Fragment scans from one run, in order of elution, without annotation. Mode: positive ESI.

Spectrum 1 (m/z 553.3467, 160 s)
[438.228,6.43],[389.214,6.88],[327.210,8.90],[326.210,100.00],[230.154,7.86],[229.157,79.35],[228.136,10.06],[215.140,6.23],[200.142,43.51],[86.097,6.82]

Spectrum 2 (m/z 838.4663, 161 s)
[838.455,32.79],[609.347,29.66],[594.326,100.00],[365.222,70.95],[337.224,73.88],[252.137,29.05],[231.118,34.86],[230.116,50.63],[183.152,42.33],[155.081,45.24]

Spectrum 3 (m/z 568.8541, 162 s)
[468.245,27.69],[339.203,26.98],[243.140,7.01],[231.118,15.83],[230.116,100.00],[227.123,7.47],[226.121,45.97],[213.089,20.53],[198.124,10.71],[70.065,9.03]

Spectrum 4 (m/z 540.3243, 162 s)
[509.297,12.71],[391.233,29.86],[309.201,13.51],[308.197,13.78],[215.142,100.00],[211.147,19.73],[200.141,77.98],[183.147,14.05],[155.121,13.24],[86.095,15.41]

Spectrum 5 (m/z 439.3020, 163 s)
[385.178,12.26],[326.214,18.38],[251.004,11.42],[229.158,32.86],[212.139,26.46],[211.146,68.51],[184.150,16.71],[183.150,100.00],[120.083,12.26],[116.071,18.95]

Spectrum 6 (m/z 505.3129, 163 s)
[249.164,22.96],[244.173,21.06],[230.141,11.24],[229.156,100.00],[226.124,21.06],[215.150,10.28],[197.128,13.88],[194.090,9.57],[120.083,12.68],[70.065,13.88]

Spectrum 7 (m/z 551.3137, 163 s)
[327.210,6.91],[326.209,100.00],[229.157,42.72],[228.134,8.41],[223.156,7.16],[211.144,9.33],[200.141,38.79],[195.114,5.91],[183.148,8.33],[70.065,7.24]

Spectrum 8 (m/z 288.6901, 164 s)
[251.154,20.67],[224.164,9.57],[223.159,55.13],[179.139,8.59],[178.136,59.86],[116.073,17.77],[110.073,100.00],[93.045,7.12],[86.095,7.71],[70.066,17.14]

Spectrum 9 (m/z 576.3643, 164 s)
[326.209,33.54],[252.153,16.20],[251.152,100.00],[229.157,11.67],[224.158,16.49],[223.156,95.12],[211.145,71.44],[183.150,57.13],[178.135,18.81],[110.074,23.06]

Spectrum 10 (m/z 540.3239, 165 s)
[537.313,15.16],[440.259,19.17],[391.234,14.28],[308.195,36.60],[215.142,100.00],[211.140,16.72],[201.130,19.17],[200.142,48.44],[169.133,18.64],[70.065,17.94]

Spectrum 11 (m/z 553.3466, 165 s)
[360.196,5.08],[327.214,17.47],[326.210,100.00],[263.139,6.70],[229.157,67.38],[228.138,6.77],[200.140,30.13],[183.144,8.47],[155.119,9.07],[70.064,8.80]

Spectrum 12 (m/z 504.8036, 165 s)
[468.244,48.93],[339.207,55.37],[230.115,100.00],[229.151,32.50],[226.121,92.48],[213.088,80.71],[198.129,26.07],[197.132,33.20],[169.136,35.01],[136.076,36.79]

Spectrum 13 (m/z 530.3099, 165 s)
[284.146,18.54],[274.154,9.21],[230.153,18.91],[229.157,100.00],[217.138,8.97],[156.087,9.45],[155.085,48.24],[127.087,23.51],[120.082,18.30],[70.066,10.06]

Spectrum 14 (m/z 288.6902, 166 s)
[252.154,6.98],[251.152,18.85],[224.155,13.34],[223.157,53.42],[206.130,10.57],[178.134,59.33],[116.072,23.05],[110.073,100.00],[95.060,7.51],[93.043,16.93]

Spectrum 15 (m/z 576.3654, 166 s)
[326.206,59.33],[252.154,17.10],[251.152,88.43],[229.156,14.04],[223.158,100.00],[212.147,13.44],[211.146,67.82],[183.151,69.34],[178.135,19.08],[110.072,19.97]

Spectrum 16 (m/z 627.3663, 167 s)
[384.234,12.81],[383.230,100.00],[365.220,7.33],[287.179,10.68],[286.179,27.78],[245.130,13.17],[229.157,72.66],[217.136,10.94],[183.146,5.58],[155.082,26.10]

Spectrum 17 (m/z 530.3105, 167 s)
[302.136,4.75],[284.136,5.64],[230.159,8.94],[229.158,100.00],[217.132,4.06],[211.142,3.23],[156.085,3.17],[155.084,12.43],[127.091,16.04],[120.083,6.02]

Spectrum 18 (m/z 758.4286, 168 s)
[589.307,6.37],[588.305,15.71],[345.189,10.41],[344.185,100.00],[268.169,13.70],[245.131,10.86],[229.122,8.47],[227.106,28.76],[217.136,15.89],[199.111,8.98]

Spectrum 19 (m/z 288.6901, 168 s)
[251.155,22.12],[223.157,74.71],[206.135,15.56],[179.134,10.60],[178.135,70.31],[116.072,20.02],[111.076,7.99],[110.074,100.00],[83.058,9.59],[70.065,9.08]

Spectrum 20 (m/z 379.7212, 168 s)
[268.171,30.62],[245.133,53.52],[229.121,25.63],[227.109,21.58],[218.138,22.51],[217.139,100.00],[199.113,37.82],[183.115,27.49],[143.119,18.82],[70.065,21.96]

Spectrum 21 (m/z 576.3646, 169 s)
[326.211,36.96],[252.157,13.31],[251.154,69.92],[229.156,15.59],[223.158,100.00],[212.149,11.67],[211.147,85.16],[183.151,58.89],[178.137,26.39],[110.073,24.54]

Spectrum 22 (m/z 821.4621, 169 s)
[550.295,26.51],[438.206,31.79],[437.204,74.46],[409.207,40.19],[385.246,39.21],[338.135,25.71],[272.165,39.87],[215.141,100.00],[197.136,30.64],[169.137,44.14]

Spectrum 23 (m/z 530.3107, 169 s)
[302.151,5.52],[284.145,9.29],[274.162,4.20],[245.134,5.14],[230.159,22.40],[229.158,100.00],[217.136,11.36],[155.084,49.88],[127.088,21.74],[120.084,7.50]

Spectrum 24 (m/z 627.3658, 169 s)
[530.294,16.55],[384.235,25.34],[383.233,95.75],[286.177,42.60],[245.133,30.18],[230.160,13.15],[229.157,100.00],[217.136,30.05],[183.152,10.10],[155.087,29.47]

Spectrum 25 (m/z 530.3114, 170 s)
[302.155,2.89],[284.145,6.40],[274.157,5.28],[230.159,14.65],[229.157,100.00],[217.135,3.66],[155.083,34.52],[127.088,19.95],[120.083,4.51],[70.065,4.56]

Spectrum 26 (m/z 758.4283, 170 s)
[589.307,7.60],[588.303,17.25],[387.243,5.82],[345.186,11.94],[344.185,100.00],[268.169,10.36],[245.131,16.78],[227.106,21.74],[217.137,22.56],[199.110,11.89]

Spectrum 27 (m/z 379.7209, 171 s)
[268.171,22.49],[245.134,54.30],[227.105,32.74],[217.136,100.00],[199.109,30.57],[183.113,15.83],[171.111,12.41],[141.101,14.21],[120.082,25.00],[70.065,24.28]

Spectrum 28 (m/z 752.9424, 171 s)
[453.247,30.52],[344.190,14.43],[340.162,49.56],[308.199,16.86],[263.144,19.03],[262.131,11.24],[226.120,32.30],[216.145,12.77],[215.142,100.00],[70.065,16.35]

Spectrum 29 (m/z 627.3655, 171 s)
[399.206,9.14],[384.237,17.00],[383.229,100.00],[287.187,8.93],[286.181,17.21],[245.133,15.31],[230.157,13.71],[229.157,95.41],[217.134,27.51],[155.085,22.00]

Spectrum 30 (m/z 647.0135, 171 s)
[428.217,21.31],[344.185,57.57],[331.164,30.88],[323.176,17.11],[245.130,18.79],[229.156,100.00],[227.107,22.14],[155.084,34.74],[120.085,18.46],[70.066,18.29]

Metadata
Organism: Pseudomonas aeruginosa
Mass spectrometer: microTOF LC
Sample: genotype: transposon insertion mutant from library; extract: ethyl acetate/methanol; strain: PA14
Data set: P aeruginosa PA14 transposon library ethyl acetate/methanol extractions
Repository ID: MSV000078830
